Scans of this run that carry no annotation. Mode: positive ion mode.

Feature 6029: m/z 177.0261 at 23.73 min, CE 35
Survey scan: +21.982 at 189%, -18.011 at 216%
```
75.928 4
120.923 5
121.029 6
136.000 14
137.961 4
149.023 100
154.010 14
159.016 7
173.835 4
177.026 16
```

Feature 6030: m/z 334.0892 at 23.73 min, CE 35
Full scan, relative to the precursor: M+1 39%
```
103.905 4
216.985 5
270.048 6
281.337 4
286.042 9
288.058 100
302.115 4
304.052 7
306.068 77
311.074 13
```

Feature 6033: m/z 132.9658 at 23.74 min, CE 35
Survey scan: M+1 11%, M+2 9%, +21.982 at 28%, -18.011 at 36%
```
72.082 100
83.947 88
115.119 85
129.005 90
```

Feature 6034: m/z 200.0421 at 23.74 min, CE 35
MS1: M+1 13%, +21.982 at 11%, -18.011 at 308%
```
132.966 31
136.000 40
150.977 53
152.974 13
154.010 48
159.016 55
176.026 12
176.980 15
177.026 100
194.987 33
```

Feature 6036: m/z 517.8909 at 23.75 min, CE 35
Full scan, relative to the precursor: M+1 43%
```
69.025 94
85.973 94
108.036 82
131.090 97
191.814 92
219.249 88
349.834 92
420.156 100
473.554 100
```

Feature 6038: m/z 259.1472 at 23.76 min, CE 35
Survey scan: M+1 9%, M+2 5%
```
79.898 23
191.957 32
209.968 71
212.976 100
212.988 72
213.132 22
230.999 29
235.992 81
236.004 60
```

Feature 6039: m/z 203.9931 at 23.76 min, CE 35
```
136.987 6
136.997 6
154.998 100
160.003 5
160.012 5
173.009 39
178.014 68
180.909 18
198.919 7
198.988 5
```

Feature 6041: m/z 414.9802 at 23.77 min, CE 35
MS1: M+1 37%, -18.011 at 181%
```
83.072 7
213.808 7
214.269 100
251.981 17
274.960 14
301.998 12
315.036 8
344.883 15
380.356 12
381.249 8
```

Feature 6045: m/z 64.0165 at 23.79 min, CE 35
```
50.696 100
```

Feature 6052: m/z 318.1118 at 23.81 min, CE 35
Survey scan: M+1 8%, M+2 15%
```
230.033 13
248.044 40
254.033 20
270.064 19
272.044 15
272.080 18
288.075 15
290.090 80
295.096 70
313.106 100
```

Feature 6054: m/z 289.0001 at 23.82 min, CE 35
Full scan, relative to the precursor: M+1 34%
```
62.070 63
178.023 73
192.989 99
199.058 61
211.000 100
238.201 61
241.929 53
```

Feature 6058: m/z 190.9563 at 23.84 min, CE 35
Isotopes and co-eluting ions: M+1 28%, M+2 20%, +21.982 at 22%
```
117.074 2
130.021 2
172.946 2
180.798 2
190.956 100
```

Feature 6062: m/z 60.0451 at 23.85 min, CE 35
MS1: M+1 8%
```
60.045 100
```

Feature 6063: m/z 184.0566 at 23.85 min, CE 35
```
117.051 59
118.035 45
135.062 57
136.046 42
137.997 82
155.007 34
156.008 100
161.041 100
179.024 53
179.051 33
```

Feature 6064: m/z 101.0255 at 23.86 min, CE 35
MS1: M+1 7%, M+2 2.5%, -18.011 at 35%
```
53.897 5
55.055 5
56.050 17
59.061 100
59.962 20
60.045 7
78.010 5
78.911 6
84.045 11
101.025 57
```

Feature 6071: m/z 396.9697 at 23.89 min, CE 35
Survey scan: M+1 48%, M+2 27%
```
80.056 44
172.850 39
192.989 100
211.000 39
216.005 41
234.016 54
237.274 40
253.247 46
326.886 60
370.896 63
```

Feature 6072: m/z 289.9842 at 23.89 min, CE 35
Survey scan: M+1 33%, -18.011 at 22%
```
62.087 42
124.882 42
158.015 95
176.025 100
176.175 57
181.837 48
202.229 44
226.937 49
248.947 43
266.956 63
```

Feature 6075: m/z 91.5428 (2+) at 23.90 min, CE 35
```
66.619 15
69.608 14
73.085 21
75.714 14
80.035 100
100.025 100
118.035 69
123.642 13
164.531 13
171.848 15
```

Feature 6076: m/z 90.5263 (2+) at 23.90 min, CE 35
```
56.966 53
67.511 27
70.066 7
72.082 100
72.493 3
73.085 3
76.516 21
79.019 18
85.521 10
88.024 17
```

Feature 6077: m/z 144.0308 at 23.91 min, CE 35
```
50.012 40
66.901 47
72.081 66
82.890 51
88.076 100
112.887 45
137.046 52
```

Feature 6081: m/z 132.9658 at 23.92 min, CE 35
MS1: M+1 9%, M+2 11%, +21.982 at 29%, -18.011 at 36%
```
58.956 55
72.081 100
86.875 62
88.022 75
132.966 86
```

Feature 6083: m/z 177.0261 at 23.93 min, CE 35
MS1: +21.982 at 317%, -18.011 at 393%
```
53.024 4
108.922 4
135.992 7
136.000 14
149.023 100
154.010 11
159.016 9
159.081 5
177.026 20
```

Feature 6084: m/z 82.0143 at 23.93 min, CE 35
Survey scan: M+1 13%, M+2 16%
```
56.965 2
62.025 4
71.030 100
77.009 2
80.035 25
82.014 3
```

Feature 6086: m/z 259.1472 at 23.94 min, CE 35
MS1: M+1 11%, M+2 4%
```
194.978 41
209.968 62
210.965 36
212.977 80
212.989 100
220.225 66
232.985 28
235.992 58
236.005 64
253.979 39
```

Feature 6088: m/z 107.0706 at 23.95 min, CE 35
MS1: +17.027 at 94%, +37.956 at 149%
```
52.006 37
60.918 41
79.055 58
86.117 39
91.055 100
```

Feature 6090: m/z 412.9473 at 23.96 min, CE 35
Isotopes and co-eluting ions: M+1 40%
```
226.951 31
252.978 39
258.999 35
272.962 100
290.960 52
298.282 27
315.897 27
345.296 32
347.123 30
405.005 29
```

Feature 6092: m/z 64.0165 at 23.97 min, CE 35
```
50.398 81
53.127 80
57.410 100
```

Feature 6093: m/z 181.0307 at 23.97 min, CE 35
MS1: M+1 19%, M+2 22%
```
116.989 6
134.999 91
153.009 100
158.015 33
176.025 47
```

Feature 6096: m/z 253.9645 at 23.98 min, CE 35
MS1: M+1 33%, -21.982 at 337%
```
212.938 100
230.949 99
248.946 50
253.965 7
```

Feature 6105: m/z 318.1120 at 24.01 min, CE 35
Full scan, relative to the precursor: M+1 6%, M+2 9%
```
230.033 14
248.044 46
254.033 27
270.064 18
272.044 14
272.080 16
288.075 19
290.090 75
295.096 71
313.106 100
```

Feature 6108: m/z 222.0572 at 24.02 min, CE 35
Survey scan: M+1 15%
```
119.049 3
153.009 3
158.015 5
176.025 100
178.014 6
194.036 9
195.941 7
196.025 3
198.971 7
199.041 21
```

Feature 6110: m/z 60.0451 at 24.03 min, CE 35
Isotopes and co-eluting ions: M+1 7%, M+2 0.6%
```
60.045 100
```

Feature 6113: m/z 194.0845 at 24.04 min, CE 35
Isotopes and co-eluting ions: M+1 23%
```
58.066 14
71.074 6
72.081 71
123.011 22
135.044 44
141.022 3
147.080 4
149.060 5
171.062 4
194.085 100
```

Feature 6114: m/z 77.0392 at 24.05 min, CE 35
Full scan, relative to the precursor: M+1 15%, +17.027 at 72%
```
50.016 28
51.024 100
53.039 22
53.381 6
64.531 7
64.538 5
66.762 5
68.927 5
73.018 6
77.039 98
```

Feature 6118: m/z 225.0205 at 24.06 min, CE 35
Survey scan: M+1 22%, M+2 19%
```
96.081 6
134.999 64
153.009 64
158.015 67
176.025 100
179.006 8
181.031 7
198.971 5
199.041 7
220.903 4
```

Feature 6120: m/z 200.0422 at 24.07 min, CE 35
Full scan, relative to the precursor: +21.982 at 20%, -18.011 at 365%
```
132.966 22
136.000 36
150.977 49
153.010 10
154.010 39
159.016 47
176.980 14
176.989 10
177.026 100
194.987 28
```

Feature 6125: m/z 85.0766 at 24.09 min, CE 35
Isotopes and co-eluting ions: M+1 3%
```
58.066 19
68.019 1
68.025 1
68.050 11
85.077 100
```

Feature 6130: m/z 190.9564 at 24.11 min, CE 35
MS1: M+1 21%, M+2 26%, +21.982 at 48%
```
56.001 2
57.890 1
79.015 2
117.074 2
154.936 3
190.956 100
```

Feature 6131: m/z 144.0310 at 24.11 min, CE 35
```
52.913 31
88.076 100
99.073 32
102.912 51
127.087 40
137.046 36
```

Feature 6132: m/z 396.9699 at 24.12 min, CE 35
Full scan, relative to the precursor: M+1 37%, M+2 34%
```
155.070 54
161.945 46
192.990 63
211.000 74
216.006 73
226.931 54
234.016 52
274.960 53
326.885 100
370.898 91
```

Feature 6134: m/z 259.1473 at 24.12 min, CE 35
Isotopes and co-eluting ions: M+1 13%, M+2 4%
```
80.072 27
147.951 26
191.958 31
209.968 53
212.977 51
212.989 100
219.042 58
219.055 38
230.753 26
235.992 66
```

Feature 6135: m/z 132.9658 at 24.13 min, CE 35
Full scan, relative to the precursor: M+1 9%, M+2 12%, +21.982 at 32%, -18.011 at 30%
```
56.083 54
61.027 47
88.022 100
109.106 62
132.966 53
```

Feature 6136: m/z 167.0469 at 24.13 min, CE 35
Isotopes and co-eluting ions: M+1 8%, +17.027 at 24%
```
84.012 6
100.025 4
102.022 83
118.035 3
120.033 70
122.012 31
127.017 4
140.022 17
145.028 100
163.038 32
```

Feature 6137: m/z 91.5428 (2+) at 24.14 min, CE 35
```
54.035 11
69.402 12
72.686 12
73.085 12
75.745 11
79.188 14
80.035 96
100.025 81
118.035 100
138.679 12
```

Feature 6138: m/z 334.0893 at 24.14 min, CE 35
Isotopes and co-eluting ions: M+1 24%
```
146.175 3
192.824 3
216.984 5
226.915 4
270.048 7
286.042 12
288.057 100
304.053 8
306.068 73
311.074 10
```

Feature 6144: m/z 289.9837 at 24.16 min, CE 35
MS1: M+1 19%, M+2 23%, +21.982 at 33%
```
90.018 45
104.080 43
153.010 47
158.015 61
168.158 48
176.025 100
176.881 57
196.973 58
226.929 62
266.958 70
```

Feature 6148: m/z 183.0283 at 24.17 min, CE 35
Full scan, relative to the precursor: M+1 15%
```
118.986 4
134.999 3
136.000 3
136.996 74
153.009 3
154.010 4
155.007 100
160.012 30
160.063 3
178.023 48
```

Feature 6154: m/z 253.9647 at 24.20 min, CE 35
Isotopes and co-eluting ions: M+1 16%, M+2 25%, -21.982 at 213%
```
64.076 4
79.099 4
100.092 4
104.077 4
154.913 4
204.083 6
212.938 99
230.949 100
248.947 34
253.965 9
```

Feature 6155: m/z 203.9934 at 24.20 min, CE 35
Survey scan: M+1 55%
```
136.950 6
136.988 5
136.996 8
154.998 100
173.009 28
178.014 59
178.023 8
180.909 13
198.920 11
198.988 7
```

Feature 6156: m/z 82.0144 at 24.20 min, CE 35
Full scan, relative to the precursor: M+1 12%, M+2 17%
```
62.025 4
71.030 100
77.009 2
80.035 26
82.014 3
```

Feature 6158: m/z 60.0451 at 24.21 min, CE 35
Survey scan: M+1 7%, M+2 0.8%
```
60.045 100
```

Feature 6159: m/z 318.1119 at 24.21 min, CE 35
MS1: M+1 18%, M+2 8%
```
219.017 11
248.044 41
254.033 23
270.064 19
272.044 17
272.080 16
288.075 15
290.091 74
295.096 74
313.107 100
```

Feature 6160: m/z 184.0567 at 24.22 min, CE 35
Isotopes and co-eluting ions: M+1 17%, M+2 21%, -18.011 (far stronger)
```
117.051 67
118.035 41
135.062 48
136.046 47
137.997 67
143.030 37
156.008 100
161.041 97
179.024 42
179.052 34
```

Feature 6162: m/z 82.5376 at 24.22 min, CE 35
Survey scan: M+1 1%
```
62.025 4
71.030 100
80.035 25
```

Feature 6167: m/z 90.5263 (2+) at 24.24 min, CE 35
```
56.966 66
60.045 11
67.511 28
72.045 8
72.081 100
73.040 6
76.516 28
79.018 23
85.521 8
88.024 18
```

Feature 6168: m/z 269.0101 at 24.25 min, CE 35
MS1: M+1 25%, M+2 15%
```
128.954 100
134.999 41
153.009 45
158.015 66
176.026 75
181.031 12
199.042 30
202.922 10
220.252 8
226.925 8
```

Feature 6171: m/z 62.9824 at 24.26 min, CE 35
```
62.983 100
```

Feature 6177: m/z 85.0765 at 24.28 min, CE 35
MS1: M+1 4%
```
58.066 18
68.025 2
68.050 12
85.077 100
```

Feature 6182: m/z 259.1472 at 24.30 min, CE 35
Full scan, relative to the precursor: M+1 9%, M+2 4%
```
95.926 75
96.080 80
130.161 71
142.001 72
160.160 68
173.992 100
182.067 68
183.135 65
236.004 80
```

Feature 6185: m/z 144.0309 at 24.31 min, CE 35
```
88.076 100
96.053 64
138.994 68
```

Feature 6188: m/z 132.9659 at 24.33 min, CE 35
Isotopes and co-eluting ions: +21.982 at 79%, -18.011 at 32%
```
62.053 74
71.980 81
72.081 95
73.024 80
73.089 73
85.040 77
104.084 70
105.070 78
112.947 77
132.966 100
```

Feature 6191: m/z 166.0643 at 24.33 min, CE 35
```
100.025 81
102.022 24
118.035 58
120.014 32
120.033 31
138.043 15
143.030 100
143.048 16
161.041 35
161.059 13
```

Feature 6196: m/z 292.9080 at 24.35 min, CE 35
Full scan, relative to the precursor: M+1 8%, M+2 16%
```
128.954 100
226.936 10
292.908 20
```

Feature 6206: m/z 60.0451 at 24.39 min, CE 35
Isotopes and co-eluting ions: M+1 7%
```
60.045 100
```

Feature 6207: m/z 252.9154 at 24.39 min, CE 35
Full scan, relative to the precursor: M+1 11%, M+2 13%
```
128.954 100
226.936 25
```

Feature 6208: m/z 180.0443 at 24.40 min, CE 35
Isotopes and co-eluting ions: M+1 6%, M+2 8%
```
116.989 3
134.999 83
136.950 5
153.009 100
158.015 31
162.929 3
176.025 50
```

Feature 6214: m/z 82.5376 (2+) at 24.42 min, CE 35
```
62.025 5
71.030 100
71.530 8
80.035 23
82.538 5
100.025 8
118.035 5
```

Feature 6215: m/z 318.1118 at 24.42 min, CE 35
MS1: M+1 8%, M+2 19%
```
128.954 36
248.044 43
254.033 27
270.065 16
272.044 12
272.081 14
288.075 14
290.090 64
295.096 62
313.106 100
```

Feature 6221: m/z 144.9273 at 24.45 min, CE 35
```
83.067 9
121.966 37
130.903 8
140.013 19
144.927 100
```

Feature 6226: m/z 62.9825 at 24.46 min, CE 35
```
62.983 100
```

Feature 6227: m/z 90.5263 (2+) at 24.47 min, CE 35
```
56.966 57
60.045 10
67.511 27
72.045 7
72.081 100
73.085 6
76.516 34
79.019 20
85.521 8
88.024 16
```

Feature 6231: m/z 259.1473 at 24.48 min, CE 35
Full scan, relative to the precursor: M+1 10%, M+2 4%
```
61.960 17
62.982 19
67.063 20
72.886 19
72.960 17
114.060 19
116.149 18
148.030 18
218.038 100
237.926 20
```

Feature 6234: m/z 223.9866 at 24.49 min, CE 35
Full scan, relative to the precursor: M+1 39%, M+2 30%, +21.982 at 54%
```
153.010 23
156.981 46
174.991 100
178.005 73
178.023 34
179.964 44
196.973 11
197.974 94
200.988 13
201.021 43
```

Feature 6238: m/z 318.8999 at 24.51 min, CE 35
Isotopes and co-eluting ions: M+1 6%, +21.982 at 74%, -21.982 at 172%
```
128.954 100
234.918 6
274.910 28
292.923 4
```

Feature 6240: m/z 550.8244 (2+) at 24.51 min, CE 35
```
128.954 100
458.861 2
472.876 4
488.832 3
497.831 5
498.854 8
524.833 19
866.715 3
954.669 4
972.672 5
```

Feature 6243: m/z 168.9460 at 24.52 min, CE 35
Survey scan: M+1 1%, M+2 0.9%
```
128.954 100
```

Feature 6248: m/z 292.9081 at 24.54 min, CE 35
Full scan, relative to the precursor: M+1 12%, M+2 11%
```
128.954 100
226.936 10
292.908 22
```

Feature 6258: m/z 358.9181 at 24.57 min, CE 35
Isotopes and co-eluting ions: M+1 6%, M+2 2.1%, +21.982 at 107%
```
128.954 100
340.882 2
```

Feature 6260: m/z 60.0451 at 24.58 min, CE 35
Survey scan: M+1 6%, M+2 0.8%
```
60.045 100
```

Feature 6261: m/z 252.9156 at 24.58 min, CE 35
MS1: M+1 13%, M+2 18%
```
128.954 100
226.936 20
234.918 2
```

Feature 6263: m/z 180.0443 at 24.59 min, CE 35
```
56.965 7
57.071 9
62.982 15
97.992 9
116.002 25
134.013 100
152.023 23
157.028 7
162.929 8
174.992 23
```

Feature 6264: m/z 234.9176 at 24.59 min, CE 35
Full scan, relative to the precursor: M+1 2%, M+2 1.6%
```
128.954 100
```

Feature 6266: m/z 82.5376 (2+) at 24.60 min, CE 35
```
62.025 4
71.030 100
71.530 9
80.035 22
82.538 3
100.025 6
118.035 4
```

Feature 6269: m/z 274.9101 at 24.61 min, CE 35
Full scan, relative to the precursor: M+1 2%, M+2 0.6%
```
128.954 100
234.918 6
274.910 8
```

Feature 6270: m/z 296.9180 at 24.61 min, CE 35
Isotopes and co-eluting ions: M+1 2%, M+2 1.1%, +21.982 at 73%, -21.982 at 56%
```
128.954 100
208.938 2
234.918 29
252.929 4
```

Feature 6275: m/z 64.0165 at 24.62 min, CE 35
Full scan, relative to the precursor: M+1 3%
```
52.923 100
53.003 97
53.608 100
```

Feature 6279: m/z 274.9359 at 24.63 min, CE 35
```
128.954 100
234.918 5
```

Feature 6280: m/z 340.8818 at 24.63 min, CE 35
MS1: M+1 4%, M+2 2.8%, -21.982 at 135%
```
128.954 100
234.918 8
340.882 12
```

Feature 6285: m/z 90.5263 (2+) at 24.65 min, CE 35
```
56.966 60
60.045 15
67.511 20
72.045 7
72.081 100
73.040 7
76.516 31
79.018 18
85.521 8
88.024 13
```

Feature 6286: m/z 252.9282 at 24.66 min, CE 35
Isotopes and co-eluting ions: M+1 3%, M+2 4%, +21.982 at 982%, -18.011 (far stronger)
```
128.954 100
226.936 17
234.918 3
```

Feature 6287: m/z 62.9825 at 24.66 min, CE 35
```
51.141 1
52.029 1
55.366 1
55.400 1
57.347 1
57.632 1
62.982 100
```

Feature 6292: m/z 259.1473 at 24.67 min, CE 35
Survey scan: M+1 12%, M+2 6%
```
62.982 78
90.944 82
91.062 84
107.924 91
121.026 80
180.173 100
```

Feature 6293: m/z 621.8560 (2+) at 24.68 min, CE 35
```
128.954 100
219.206 4
413.860 76
414.362 4
552.812 4
658.776 30
698.768 26
```

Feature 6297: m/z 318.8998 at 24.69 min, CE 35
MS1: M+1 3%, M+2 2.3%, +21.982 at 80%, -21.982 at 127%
```
128.954 100
234.918 5
274.910 27
```

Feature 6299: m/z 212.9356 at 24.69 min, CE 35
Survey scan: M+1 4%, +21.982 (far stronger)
```
128.954 100
```

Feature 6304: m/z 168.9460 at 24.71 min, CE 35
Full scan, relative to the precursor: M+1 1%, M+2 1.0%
```
128.954 100
```

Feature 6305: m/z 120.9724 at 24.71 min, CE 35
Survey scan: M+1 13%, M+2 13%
```
62.067 9
62.982 100
70.069 7
73.086 8
93.862 7
120.973 33
```

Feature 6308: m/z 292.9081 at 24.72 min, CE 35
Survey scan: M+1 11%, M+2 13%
```
128.954 100
226.936 9
252.916 2
292.908 23
```

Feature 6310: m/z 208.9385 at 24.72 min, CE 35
```
128.954 100
```

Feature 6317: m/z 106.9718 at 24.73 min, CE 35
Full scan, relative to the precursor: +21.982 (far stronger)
```
50.242 66
62.155 65
63.257 60
67.332 69
68.793 68
70.146 100
72.684 58
79.467 67
87.431 61
89.732 77
```

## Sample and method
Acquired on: Q Exactive
Run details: setting: Puget Sound seawater, 8 m depth, summer; material: marine particulate matter on filter; time: 0 hours; dose: 90 nM; latitude and longitude as deposited: 48.15 N, 123.01 W; treatment: 13C7,15N-labelled homarine; method: HILIC positive mode DDA
Project: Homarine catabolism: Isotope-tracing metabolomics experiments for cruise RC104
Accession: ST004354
